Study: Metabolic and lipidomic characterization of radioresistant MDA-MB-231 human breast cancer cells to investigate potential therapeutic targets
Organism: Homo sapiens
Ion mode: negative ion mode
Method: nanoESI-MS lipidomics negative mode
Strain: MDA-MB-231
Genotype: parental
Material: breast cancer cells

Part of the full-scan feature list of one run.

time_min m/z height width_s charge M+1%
0.30 1062.1 2.1e3 3 - -
0.30 1011.5 1.7e3 2 - -
0.30 659.4 1.7e3 1 - -
0.30 852.5 1.7e3 3 - -
0.30 1059.5 1.5e3 1 - -
0.30 534.3 3.4e3 1 - -
0.30 635.2 3.1e3 4 - -
0.30 1064.5 3.1e3 6 - -
0.30 804.7 2.8e3 3 - -
0.30 633.9 2.8e3 3 - -
0.30 1015.5 2.8e3 4 - -
0.30 777.6 2.1e3 1 - -
0.30 643.1 2.1e3 5 - -
0.30 509.9 2.2e3 1 - -
0.30 1092.6 1.8e3 1 - -
0.30 1057.0 1.8e3 3 - -
0.30 1011.8 1.8e3 2 1 92
0.30 1034.4 1.7e3 3 - -
0.30 1051.5 1.4e3 1 - -
0.30 591.7 2.9e3 1 - -
0.30 750.6 2.7e3 7 - -
0.30 1028.4 2.3e3 5 1 59
0.30 1068.8 2.3e3 1 - -
0.30 1063.4 2.3e3 6 - -
0.30 654.4 2.2e3 4 - -
0.30 821.6 2.2e3 6 - -
0.30 1082.5 1.9e3 1 - -
0.30 635.8 1.9e3 1 - -
0.30 625.1 1.9e3 2 - -
0.30 813.7 1.9e3 2 - -
0.30 782.9 1.7e3 2 - -
0.30 618.1 3.7e3 7 1 56
0.30 630.5 2.8e3 3 - -
0.30 792.5 2.5e3 9 - -
0.30 1058.7 2.4e3 2 - -
0.30 636.1 2.4e3 9 - -
0.30 483.1 2.4e3 2 - -
0.30 548.0 2.3e3 6 - -
0.30 757.2 2.2e3 1 - -
0.30 637.1 2.2e3 4 - -
